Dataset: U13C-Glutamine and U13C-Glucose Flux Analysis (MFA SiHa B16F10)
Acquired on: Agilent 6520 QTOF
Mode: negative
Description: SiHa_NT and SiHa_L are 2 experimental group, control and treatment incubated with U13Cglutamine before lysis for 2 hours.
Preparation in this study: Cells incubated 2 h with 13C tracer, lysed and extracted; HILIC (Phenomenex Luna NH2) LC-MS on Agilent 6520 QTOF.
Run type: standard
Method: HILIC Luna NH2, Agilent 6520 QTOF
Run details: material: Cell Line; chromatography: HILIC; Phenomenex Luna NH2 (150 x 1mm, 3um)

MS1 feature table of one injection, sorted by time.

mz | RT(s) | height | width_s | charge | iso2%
263.107 | 179 | 1.4e3 | 19 | - | -
451.174 | 180 | 1.6e3 | 13 | - | -
277.124 | 180 | 1.5e3 | 36 | - | -
537.318 | 180 | 1.2e3 | 12 | - | -
582.362 | 180 | 1.1e3 | 15 | - | -
447.275 | 181 | 1.3e3 | 47 | - | -
431.196 | 181 | 1.1e3 | 8 | - | -
496.285 | 182 | 1.7e3 | 16 | - | -
524.318 | 182 | 1.3e3 | 14 | - | -
511.301 | 183 | 2.3e3 | 24 | - | -
465.293 | 183 | 1.8e3 | 6 | - | -
449.293 | 184 | 2.6e3 | 32 | - | -
402.270 | 184 | 2.6e3 | 20 | - | -
525.320 | 184 | 2.4e3 | 6 | 1 | -
541.337 | 184 | 2.0e3 | 19 | - | -
521.318 | 184 | 1.3e3 | 13 | - | -
465.286 | 184 | 1.2e3 | 25 | - | -
382.170 | 184 | 1.2e3 | 11 | - | -
385.202 | 185 | 2.7e3 | 18 | 1 | -
540.349 | 185 | 2.2e3 | 38 | - | -
468.306 | 185 | 1.9e3 | 12 | - | -
299.132 | 185 | 1.8e3 | 29 | - | -
515.324 | 185 | 1.8e3 | 19 | - | -
428.257 | 185 | 1.8e3 | 18 | - | -
241.219 | 185 | 1.8e3 | 22 | - | -
539.321 | 185 | 1.6e3 | 25 | - | -
324.225 | 185 | 1.5e3 | 18 | - | -
295.170 | 185 | 1.3e3 | 14 | - | -
267.150 | 185 | 1.3e3 | 14 | - | -
263.111 | 185 | 1.1e3 | 20 | - | -
484.294 | 185 | 1.1e3 | 13 | - | -
227.203 | 186 | 3.0e3 | 18 | - | -
681.534 | 186 | 2.0e3 | 16 | 1 | -
433.297 | 186 | 1.7e3 | 30 | - | -
582.372 | 186 | 1.4e3 | 12 | - | -
450.304 | 186 | 1.2e3 | 12 | - | -
551.348 | 186 | 1.1e3 | 15 | - | -
523.327 | 187 | 2.2e3 | 49 | - | -
525.313 | 187 | 1.9e3 | 16 | - | -
707.549 | 187 | 1.7e3 | 15 | 1 | -
